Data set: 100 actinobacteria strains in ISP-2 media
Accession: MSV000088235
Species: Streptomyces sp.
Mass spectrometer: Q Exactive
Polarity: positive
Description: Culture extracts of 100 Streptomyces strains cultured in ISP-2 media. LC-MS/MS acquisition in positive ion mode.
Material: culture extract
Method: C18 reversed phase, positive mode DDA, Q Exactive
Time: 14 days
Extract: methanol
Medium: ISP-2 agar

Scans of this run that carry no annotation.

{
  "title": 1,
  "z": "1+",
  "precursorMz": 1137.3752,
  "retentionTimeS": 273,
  "mass_to_charge": [118.032, 136.043, 138.055, 156.065, 200.037, 218.048, 236.059, 317.138, 345.133, 346.137, 363.144, 480.169, 562.174, 580.185],
  "intensity": [26, 9, 6, 6, 43, 98, 100, 16, 92, 8, 33, 6, 11, 5]
}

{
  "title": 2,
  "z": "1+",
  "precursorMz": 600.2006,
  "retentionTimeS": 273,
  "mass_to_charge": [118.032, 136.043, 200.037, 201.041, 202.033, 218.048, 219.052, 220.044, 236.059, 317.138, 318.141, 345.133, 346.137, 363.144],
  "intensity": [46, 15, 51, 22, 17, 67, 28, 21, 35, 30, 19, 100, 55, 30]
}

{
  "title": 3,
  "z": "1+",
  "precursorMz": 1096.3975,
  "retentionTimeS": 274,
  "mass_to_charge": [118.032, 160.043, 178.053, 317.138, 345.133, 346.136, 363.143, 364.147, 480.168, 504.168, 522.179, 523.182, 540.189],
  "intensity": [3, 9, 9, 9, 100, 8, 86, 7, 4, 3, 19, 2, 6]
}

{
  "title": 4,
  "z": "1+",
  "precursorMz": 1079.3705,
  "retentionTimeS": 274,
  "mass_to_charge": [118.032, 144.065, 160.043, 178.053, 299.128, 317.138, 345.133, 346.136, 363.143, 364.147, 480.168, 522.179],
  "intensity": [4, 2, 8, 6, 2, 14, 100, 8, 39, 3, 4, 5]
}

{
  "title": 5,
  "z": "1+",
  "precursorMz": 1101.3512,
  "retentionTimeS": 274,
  "mass_to_charge": [345.133, 346.136, 363.144, 364.147, 385.126, 562.171, 563.175],
  "intensity": [3, 2, 2, 2, 12, 100, 12]
}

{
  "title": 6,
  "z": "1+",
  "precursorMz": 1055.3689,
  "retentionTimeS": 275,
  "mass_to_charge": [118.032, 160.043, 178.053, 317.138, 345.133, 346.136, 363.143, 364.147, 480.168, 504.168, 522.179, 523.182, 540.189],
  "intensity": [3, 10, 8, 9, 100, 14, 91, 12, 3, 2, 17, 3, 6]
}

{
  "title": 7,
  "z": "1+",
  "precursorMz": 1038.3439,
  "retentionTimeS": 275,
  "mass_to_charge": [118.032, 144.066, 160.043, 178.053, 299.128, 317.138, 345.133, 346.137, 363.144, 364.147, 480.169, 522.179],
  "intensity": [4, 2, 9, 6, 3, 14, 100, 12, 41, 5, 5, 6]
}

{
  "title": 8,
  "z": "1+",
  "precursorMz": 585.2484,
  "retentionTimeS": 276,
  "mass_to_charge": [118.032, 160.043, 178.053, 204.069, 222.017, 222.079, 317.138, 318.142, 345.133, 346.136, 363.144, 364.147, 480.169, 522.180],
  "intensity": [4, 6, 5, 3, 5, 5, 19, 3, 100, 15, 37, 6, 5, 4]
}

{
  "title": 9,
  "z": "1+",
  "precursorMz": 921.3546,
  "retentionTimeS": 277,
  "mass_to_charge": [261.127, 345.133, 359.104, 363.144, 605.253, 623.263, 624.266],
  "intensity": [18, 4, 4, 3, 5, 100, 20]
}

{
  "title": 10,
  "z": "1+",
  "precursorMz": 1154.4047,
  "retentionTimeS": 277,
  "mass_to_charge": [118.032, 160.043, 178.053, 200.038, 218.048, 236.059, 317.138, 345.133, 346.137, 363.144, 364.147, 522.179, 562.174, 580.185],
  "intensity": [12, 4, 4, 24, 62, 100, 9, 97, 10, 78, 7, 9, 17, 17]
}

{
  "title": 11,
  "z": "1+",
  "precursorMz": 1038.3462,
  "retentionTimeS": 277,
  "mass_to_charge": [118.032, 136.043, 160.043, 178.053, 299.128, 317.138, 345.133, 346.137, 363.144, 364.147, 480.169, 522.179, 562.171],
  "intensity": [5, 3, 8, 5, 3, 16, 100, 12, 42, 5, 4, 5, 4]
}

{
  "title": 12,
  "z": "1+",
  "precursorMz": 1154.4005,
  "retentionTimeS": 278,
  "mass_to_charge": [118.032, 156.065, 200.037, 218.048, 236.059, 317.138, 345.133, 346.137, 363.144, 364.148, 522.178, 562.174, 580.185, 598.195],
  "intensity": [10, 5, 23, 66, 95, 10, 100, 9, 79, 10, 10, 15, 19, 4]
}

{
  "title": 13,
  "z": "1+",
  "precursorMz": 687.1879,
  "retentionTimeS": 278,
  "mass_to_charge": [144.011, 146.027, 162.022, 172.006, 190.017, 261.036, 289.031, 307.041, 308.045, 317.138, 325.052, 326.055, 345.133, 363.144],
  "intensity": [8, 9, 16, 16, 23, 12, 57, 95, 6, 12, 100, 6, 27, 6]
}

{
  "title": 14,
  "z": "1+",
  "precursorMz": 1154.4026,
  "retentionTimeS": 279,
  "mass_to_charge": [118.032, 178.053, 200.038, 218.048, 236.059, 245.059, 317.138, 345.133, 346.136, 363.144, 364.147, 522.179, 562.176, 580.183],
  "intensity": [14, 5, 20, 49, 80, 10, 10, 100, 12, 72, 5, 6, 16, 10]
}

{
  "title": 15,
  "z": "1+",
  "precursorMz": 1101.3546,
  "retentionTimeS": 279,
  "mass_to_charge": [345.134, 363.144, 385.126, 562.172, 563.174],
  "intensity": [4, 4, 12, 100, 12]
}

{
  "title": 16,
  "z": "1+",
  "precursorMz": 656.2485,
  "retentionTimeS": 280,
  "mass_to_charge": [142.032, 170.027, 227.048, 245.059, 249.036, 295.042, 299.127, 317.138, 345.133, 346.137, 359.200, 363.144, 486.158, 589.185],
  "intensity": [21, 27, 16, 70, 7, 16, 6, 26, 100, 12, 16, 30, 13, 6]
}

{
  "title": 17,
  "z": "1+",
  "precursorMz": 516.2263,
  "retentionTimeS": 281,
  "mass_to_charge": [273.149, 299.128, 317.138, 318.142, 327.122, 345.133, 346.137, 363.144, 364.147, 379.121, 380.124, 435.147, 463.142, 481.154],
  "intensity": [4, 7, 24, 5, 7, 100, 16, 29, 4, 17, 5, 7, 5, 8]
}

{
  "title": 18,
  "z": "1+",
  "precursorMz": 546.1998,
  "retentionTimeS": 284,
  "mass_to_charge": [271.133, 273.148, 299.128, 301.143, 317.138, 327.123, 345.133, 346.136, 363.144, 379.121, 380.124, 457.133, 475.142, 493.153],
  "intensity": [7, 14, 11, 7, 37, 14, 45, 10, 9, 100, 13, 10, 10, 29]
}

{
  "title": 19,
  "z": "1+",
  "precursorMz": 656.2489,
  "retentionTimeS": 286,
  "mass_to_charge": [142.032, 170.027, 227.048, 245.059, 246.062, 249.036, 295.042, 299.128, 317.138, 345.133, 346.137, 363.144, 486.158, 589.185],
  "intensity": [17, 24, 18, 62, 5, 7, 14, 5, 25, 100, 13, 26, 13, 6]
}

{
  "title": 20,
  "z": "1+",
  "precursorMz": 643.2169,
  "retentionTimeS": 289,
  "mass_to_charge": [122.027, 166.050, 184.060, 228.032, 246.043, 299.128, 317.138, 345.133, 346.136, 347.149, 348.153, 363.144, 364.148, 590.169],
  "intensity": [5, 6, 11, 6, 4, 4, 19, 100, 11, 8, 4, 28, 4, 4]
}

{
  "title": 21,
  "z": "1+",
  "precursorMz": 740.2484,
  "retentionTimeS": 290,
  "mass_to_charge": [170.060, 171.063, 215.081, 243.077, 287.085, 305.095, 306.099, 317.138, 345.133, 363.144, 378.111, 498.179, 667.232, 668.234],
  "intensity": [100, 6, 5, 3, 3, 44, 4, 4, 9, 2, 5, 3, 18, 4]
}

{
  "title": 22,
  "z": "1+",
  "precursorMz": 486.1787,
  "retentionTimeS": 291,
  "mass_to_charge": [283.133, 299.127, 317.138, 327.122, 345.133, 346.136, 363.143, 371.131, 389.141, 405.136, 415.121, 433.131, 434.134, 451.142],
  "intensity": [5, 11, 16, 13, 100, 12, 16, 5, 4, 19, 10, 61, 9, 27]
}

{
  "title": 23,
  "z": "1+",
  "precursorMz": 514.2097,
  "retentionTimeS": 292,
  "mass_to_charge": [133.086, 271.133, 299.127, 317.138, 327.122, 345.133, 379.121, 385.126, 386.129, 397.131, 433.131, 461.127, 479.137, 480.140],
  "intensity": [25, 16, 27, 55, 24, 74, 100, 27, 29, 18, 25, 18, 69, 15]
}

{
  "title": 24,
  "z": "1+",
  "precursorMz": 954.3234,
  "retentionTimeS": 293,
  "mass_to_charge": [317.138, 327.122, 345.133, 346.136, 363.144, 389.141, 405.136, 415.121, 433.131, 434.134, 451.142, 452.145, 469.152, 470.156],
  "intensity": [8, 7, 84, 8, 45, 8, 10, 6, 89, 10, 100, 12, 51, 6]
}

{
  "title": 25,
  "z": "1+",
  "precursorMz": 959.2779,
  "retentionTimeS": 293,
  "mass_to_charge": [385.125, 473.124, 491.134, 492.137],
  "intensity": [14, 3, 100, 12]
}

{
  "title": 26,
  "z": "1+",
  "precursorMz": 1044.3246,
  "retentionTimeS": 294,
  "mass_to_charge": [345.133, 385.126, 558.176, 576.187, 577.191],
  "intensity": [2, 14, 2, 100, 12]
}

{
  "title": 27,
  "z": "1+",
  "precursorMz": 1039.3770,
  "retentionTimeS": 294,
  "mass_to_charge": [118.032, 136.043, 174.058, 192.069, 317.138, 345.133, 346.137, 363.144, 364.147, 480.168, 518.183, 536.195, 554.207],
  "intensity": [5, 3, 20, 29, 9, 100, 9, 74, 7, 4, 3, 17, 5]
}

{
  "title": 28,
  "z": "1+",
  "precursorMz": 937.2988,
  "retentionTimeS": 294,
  "mass_to_charge": [299.127, 317.138, 327.122, 345.133, 346.137, 363.144, 405.137, 415.120, 433.131, 434.135, 435.146, 451.142, 453.157, 469.152],
  "intensity": [9, 15, 13, 100, 9, 24, 22, 10, 75, 10, 7, 39, 9, 8]
}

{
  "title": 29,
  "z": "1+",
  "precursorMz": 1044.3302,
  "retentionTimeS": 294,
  "mass_to_charge": [345.134, 346.138, 367.115, 385.126, 576.188, 577.191],
  "intensity": [2, 2, 2, 16, 100, 12]
}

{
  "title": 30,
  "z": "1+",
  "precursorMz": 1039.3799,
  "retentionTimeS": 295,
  "mass_to_charge": [118.032, 136.043, 174.058, 192.069, 317.138, 345.133, 346.136, 363.144, 364.147, 480.168, 536.194, 537.199, 554.205],
  "intensity": [6, 4, 22, 27, 10, 100, 10, 79, 8, 3, 16, 3, 4]
}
